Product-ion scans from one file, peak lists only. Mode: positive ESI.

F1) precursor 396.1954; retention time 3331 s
> pk 379.129 100
> pk 380.200 23
> pk 396.195 41
